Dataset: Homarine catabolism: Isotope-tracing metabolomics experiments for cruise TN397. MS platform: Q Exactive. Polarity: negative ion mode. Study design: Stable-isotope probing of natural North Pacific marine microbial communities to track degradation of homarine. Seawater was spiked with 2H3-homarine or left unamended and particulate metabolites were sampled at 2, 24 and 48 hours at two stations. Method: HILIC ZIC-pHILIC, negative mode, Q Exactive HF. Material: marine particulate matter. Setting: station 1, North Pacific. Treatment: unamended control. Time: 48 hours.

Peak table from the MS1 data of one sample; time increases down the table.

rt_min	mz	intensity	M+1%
22.82	108.0322	5.0e4	-
22.82	227.0576	4.5e4	-
22.82	114.0550	4.0e4	-
22.83	214.0813	9.4e4	-
22.83	61.0368	5.0e4	-
22.85	146.0463	5.0e4	-
22.86	144.1102	3.7e4	-
22.88	168.0772	7.0e4	-
22.88	207.0884	6.9e4	-
22.88	68.0242	6.5e4	-
22.88	164.0571	6.3e4	-
22.88	83.0320	5.8e4	-
22.88	139.0139	5.1e4	-
22.88	121.0033	4.9e4	-
22.88	194.0566	4.7e4	-
22.88	160.0702	4.2e4	-
22.88	124.0587	3.8e4	-
22.89	96.9763	5.6e4	-
22.89	103.0292	4.2e4	-
22.91	147.0556	7.0e4	-
22.91	189.0414	5.7e4	-
22.91	153.0661	5.3e4	-
22.91	152.0822	4.3e4	-
22.93	118.0400	4.2e5	-
22.93	175.0619	3.9e5	13
22.93	149.0460	3.1e5	-
22.93	187.0620	2.5e5	-
22.93	189.0777	2.5e5	-
22.93	161.0461	2.4e5	-
22.93	146.0351	2.4e5	-
22.93	133.0398	2.2e5	-
22.93	120.0193	2.1e5	-
22.93	96.0556	1.9e5	-
22.93	147.0304	1.3e5	-
22.93	123.0302	9.8e4	-
22.93	158.0352	8.3e4	-
22.93	190.0617	7.3e4	-
22.93	61.0271	6.8e4	-
22.93	220.0837	5.6e4	-
22.93	158.0716	5.4e4	-
22.93	84.0207	3.8e4	-
22.96	92.9589	4.3e4	-
22.99	61.0270	8.1e4	-
22.99	263.9121	5.0e4	-
23.00	61.0174	4.8e5	-
23.00	61.0088	1.4e5	-
23.00	61.0360	9.9e4	-
23.03	124.0506	4.3e5	-
23.03	121.0591	5.8e4	-
23.03	209.0675	4.0e4	-
23.03	170.0563	3.7e4	-
23.05	92.0131	8.2e4	-
23.05	185.0463	5.5e4	-
23.05	135.9817	5.4e4	-
23.05	217.0728	5.1e4	-
23.05	244.0842	4.4e4	-
23.05	241.0844	4.2e4	-
23.06	108.0557	1.0e5	-
23.06	112.9846	5.3e4	-
23.06	96.0274	4.2e4	-
23.06	148.0620	3.9e4	-
23.08	87.0440	3.3e5	-
23.08	194.0566	5.0e4	-
23.08	99.0270	4.8e4	-
23.08	227.0577	4.6e4	-
23.08	126.0380	4.6e4	-
23.08	221.0678	4.4e4	-
23.08	128.0456	3.9e4	-
23.13	122.0714	4.5e4	-
23.14	137.9397	3.9e4	-
23.16	213.0736	8.0e4	-
23.17	116.0244	2.1e5	-
23.17	107.0369	5.9e4	-
23.17	174.9403	3.9e4	-
23.19	199.0735	3.9e4	-
23.20	61.0022	2.0e5	-
23.20	219.0885	4.9e4	-
23.20	206.0680	3.8e4	-
23.25	61.1152	2.4e5	-
23.25	115.0292	8.5e4	-
23.25	189.0413	5.8e4	-
23.25	147.0556	5.4e4	-
23.25	115.0058	5.3e4	-
23.25	100.9982	5.3e4	-
23.25	106.0162	5.0e4	-
23.25	203.0933	4.8e4	-
23.25	145.0399	4.5e4	-
23.25	124.0033	4.1e4	-
23.26	133.9842	2.5e5	-
23.26	61.0272	1.2e5	-
23.26	147.0304	9.8e4	-
23.26	208.9495	7.9e4	-
23.26	68.0243	5.4e4	-
23.31	176.0654	3.9e4	-
23.33	207.9530	5.3e4	-
23.36	112.9982	1.7e5	-
23.36	83.9930	1.1e5	-
23.36	149.9619	9.0e4	-
23.36	93.0276	6.1e4	-
23.36	156.9424	4.5e4	-
